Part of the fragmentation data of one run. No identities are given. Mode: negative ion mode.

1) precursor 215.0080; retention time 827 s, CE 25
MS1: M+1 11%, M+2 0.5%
215.0079 100
215.0569 1
215.0471 1

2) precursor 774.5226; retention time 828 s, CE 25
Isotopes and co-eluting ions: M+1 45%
126.9032 100

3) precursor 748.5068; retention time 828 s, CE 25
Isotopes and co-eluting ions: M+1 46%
126.9031 100

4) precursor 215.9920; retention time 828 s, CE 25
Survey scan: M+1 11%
215.9914 100
144.0073 2

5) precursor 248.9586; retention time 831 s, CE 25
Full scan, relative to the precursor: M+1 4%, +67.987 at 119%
112.9838 100
180.9109 9
136.9078 3

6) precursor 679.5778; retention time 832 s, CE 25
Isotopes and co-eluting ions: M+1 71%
375.2992 100
525.3757 98
86.9085 97
200.0237 94
137.1400 85

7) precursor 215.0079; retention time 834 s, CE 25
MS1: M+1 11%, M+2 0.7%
215.0078 100
214.9579 1
215.0556 1

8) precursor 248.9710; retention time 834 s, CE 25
112.9838 100
248.9713 75
180.9107 7
136.9079 3

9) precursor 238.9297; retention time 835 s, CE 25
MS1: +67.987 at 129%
102.9551 100
126.9031 16
195.1367 7
112.9840 7
171.0084 4
195.1001 3
223.0242 3
76.0737 2

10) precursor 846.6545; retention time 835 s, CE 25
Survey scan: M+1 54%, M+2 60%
846.6473 100
518.9776 100
126.9034 82
194.0951 67
143.9441 67
118.1524 65
85.9645 64

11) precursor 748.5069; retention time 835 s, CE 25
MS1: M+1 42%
126.9032 100

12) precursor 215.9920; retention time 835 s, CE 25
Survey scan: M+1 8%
215.9916 100
144.0072 2

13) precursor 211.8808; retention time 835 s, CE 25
126.9031 100
211.8807 21

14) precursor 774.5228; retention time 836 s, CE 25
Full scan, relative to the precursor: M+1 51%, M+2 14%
126.9032 100

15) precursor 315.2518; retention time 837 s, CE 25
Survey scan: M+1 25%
315.2517 100
112.9841 7
246.8828 4
178.9560 4
227.8790 4
246.9425 3
227.9010 2
287.2228 2
178.8961 2
108.0632 2

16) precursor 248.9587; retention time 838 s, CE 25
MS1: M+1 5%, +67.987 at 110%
112.9838 100
180.9110 7
136.9084 3

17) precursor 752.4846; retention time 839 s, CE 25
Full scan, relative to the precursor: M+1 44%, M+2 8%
126.9031 100
226.8869 15
144.8838 5
178.1122 4
80.0418 3

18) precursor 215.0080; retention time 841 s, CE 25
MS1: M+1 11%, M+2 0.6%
215.0078 100
214.9589 1
215.0571 1
215.0466 1

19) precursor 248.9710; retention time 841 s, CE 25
248.9713 100
112.9838 98
180.9113 6
136.9080 3
180.9713 2

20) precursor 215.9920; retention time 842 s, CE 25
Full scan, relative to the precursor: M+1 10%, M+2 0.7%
215.9914 100
144.0072 2

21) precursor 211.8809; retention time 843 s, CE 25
126.9032 100
211.8808 22

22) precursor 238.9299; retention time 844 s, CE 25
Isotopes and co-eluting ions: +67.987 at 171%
102.9550 100
126.9032 13
195.1370 8
112.9837 8
223.0262 4
171.0104 3
170.8817 3
218.9028 3
195.1010 3
103.1148 2

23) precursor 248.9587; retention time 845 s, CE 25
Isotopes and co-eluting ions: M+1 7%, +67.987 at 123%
112.9838 100
180.9110 7
136.9082 3

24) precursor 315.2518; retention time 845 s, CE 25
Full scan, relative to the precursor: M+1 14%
315.2515 100
112.9836 6
246.9433 4
226.9863 4
178.9562 3
178.8955 3
126.9034 2
287.2202 2
297.2434 2
246.8808 2

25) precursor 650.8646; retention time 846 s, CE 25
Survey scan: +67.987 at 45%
227.2049 100
242.9411 84
174.9539 66
174.0802 28

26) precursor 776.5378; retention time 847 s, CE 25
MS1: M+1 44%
126.9031 100
226.8893 8
112.9844 4
349.1605 3
408.4067 3
144.8870 3
375.2262 3
144.8749 2

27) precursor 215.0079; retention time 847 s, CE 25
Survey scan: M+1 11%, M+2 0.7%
215.0078 100
214.9581 1
215.1264 1

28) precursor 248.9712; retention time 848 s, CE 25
112.9838 100
248.9713 72
180.9109 7
136.9079 3

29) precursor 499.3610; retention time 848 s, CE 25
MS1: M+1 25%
255.2310 100
125.0953 94
187.0952 49
261.1339 49
243.1222 38
499.3601 36
294.8857 23
158.9766 18
226.9650 11
380.8445 8

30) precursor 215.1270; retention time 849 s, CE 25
215.0078 100
214.9587 1
215.0465 1
215.1254 1
215.0568 1

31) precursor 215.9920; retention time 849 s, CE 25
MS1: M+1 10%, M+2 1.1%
215.9918 100
144.0071 2

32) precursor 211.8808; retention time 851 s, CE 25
126.9031 100
211.8809 22

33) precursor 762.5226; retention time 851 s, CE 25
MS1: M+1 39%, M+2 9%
126.9031 100
252.7231 2
186.1485 2
426.8933 2
112.9840 2
305.1623 2

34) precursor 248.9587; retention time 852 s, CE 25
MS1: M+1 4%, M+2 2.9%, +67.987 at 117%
112.9838 100
180.9108 7
136.9080 3

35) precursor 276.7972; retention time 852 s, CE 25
276.7972 100
126.9031 37
110.9327 1

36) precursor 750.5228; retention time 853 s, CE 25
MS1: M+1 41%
126.9032 100

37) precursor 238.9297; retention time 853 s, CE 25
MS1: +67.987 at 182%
102.9551 100
126.9030 16
112.9839 9
195.1375 8
171.0101 4
223.0257 4
96.9581 3
170.8833 3

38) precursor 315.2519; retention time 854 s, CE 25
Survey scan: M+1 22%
315.2517 100
112.9837 7
178.8957 5
246.9427 5
246.8838 3
297.2405 3
287.2216 3
178.9552 2
296.3394 2
155.8222 2

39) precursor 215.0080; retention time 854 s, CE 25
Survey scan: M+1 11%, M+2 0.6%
215.0079 100
214.9588 1
215.0465 1
215.0570 1

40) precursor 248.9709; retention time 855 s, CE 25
112.9838 100
248.9714 83
180.9107 6
136.9084 3

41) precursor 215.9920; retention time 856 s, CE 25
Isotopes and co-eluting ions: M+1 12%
215.9916 100
144.0072 2

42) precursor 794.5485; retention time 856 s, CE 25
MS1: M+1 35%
126.9032 100
112.9844 3
98.2710 3
172.2276 2
429.5868 2

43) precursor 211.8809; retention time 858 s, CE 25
126.9031 100
211.8808 22

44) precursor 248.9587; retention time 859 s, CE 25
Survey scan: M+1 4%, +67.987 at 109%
112.9838 100
180.9108 7
136.9082 3

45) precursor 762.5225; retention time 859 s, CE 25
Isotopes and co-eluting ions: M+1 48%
126.9031 100

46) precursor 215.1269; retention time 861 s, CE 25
215.0079 100
214.9587 1
215.0566 1
215.0467 1

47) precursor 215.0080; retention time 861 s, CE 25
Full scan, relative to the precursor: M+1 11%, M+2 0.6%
215.0078 100
214.9587 1
215.0571 1
215.0465 1

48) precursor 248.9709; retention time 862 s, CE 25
112.9838 100
248.9713 50
180.9111 7
136.9074 3

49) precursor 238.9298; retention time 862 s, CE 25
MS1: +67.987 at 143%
102.9551 100
126.9030 17
112.9842 8
195.1374 7
171.0087 4
170.8830 4
223.0266 4
125.0801 3
195.1015 3
180.9104 3

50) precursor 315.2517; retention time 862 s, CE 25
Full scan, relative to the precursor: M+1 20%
315.2514 100
112.9835 6
178.9545 6
246.9433 5
178.8965 3
246.8823 2
86.9764 2
96.8719 2

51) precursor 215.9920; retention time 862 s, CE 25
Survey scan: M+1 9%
215.9916 100
144.0073 2

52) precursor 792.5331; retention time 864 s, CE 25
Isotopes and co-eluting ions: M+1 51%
126.9032 100
112.9838 3
256.0087 3
564.1376 3
445.7109 3
221.1828 3
221.8303 3
94.0608 3
548.7483 3

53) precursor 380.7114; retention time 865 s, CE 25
126.9032 100
380.7120 55
244.8869 18
134.8498 6

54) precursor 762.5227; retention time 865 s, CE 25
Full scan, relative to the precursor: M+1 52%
126.9031 100
229.4609 5
321.9212 3
399.3363 3
128.3080 3
81.4894 2

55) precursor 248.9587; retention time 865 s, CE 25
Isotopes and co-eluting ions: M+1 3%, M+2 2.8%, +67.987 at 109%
112.9838 100
180.9110 5
136.9077 3

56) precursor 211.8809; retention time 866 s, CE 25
126.9031 100
211.8808 21

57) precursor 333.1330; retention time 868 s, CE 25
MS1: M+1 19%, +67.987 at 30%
265.1460 100
112.9839 21
196.8834 10
227.9672 7
110.9337 4
220.8822 4
264.8718 3
75.8933 3

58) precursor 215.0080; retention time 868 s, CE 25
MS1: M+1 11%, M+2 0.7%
215.0078 100
215.0572 1
214.9594 1
214.9689 1
215.1267 1

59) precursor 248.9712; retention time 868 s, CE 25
112.9838 100
248.9712 59
180.9108 6
136.9078 3

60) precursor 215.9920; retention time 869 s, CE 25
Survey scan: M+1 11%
215.9917 100
144.0072 2
157.8615 1

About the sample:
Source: Mus musculus
MS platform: Thermo Q Exactive Plus Orbitrap
Genotype: LBP overexpression knock-in (LBP KI/KI)
Time: 16 weeks
Treatment: high-fat diet
Material: liver
Method: negative mode, reversed phase C18
Sample: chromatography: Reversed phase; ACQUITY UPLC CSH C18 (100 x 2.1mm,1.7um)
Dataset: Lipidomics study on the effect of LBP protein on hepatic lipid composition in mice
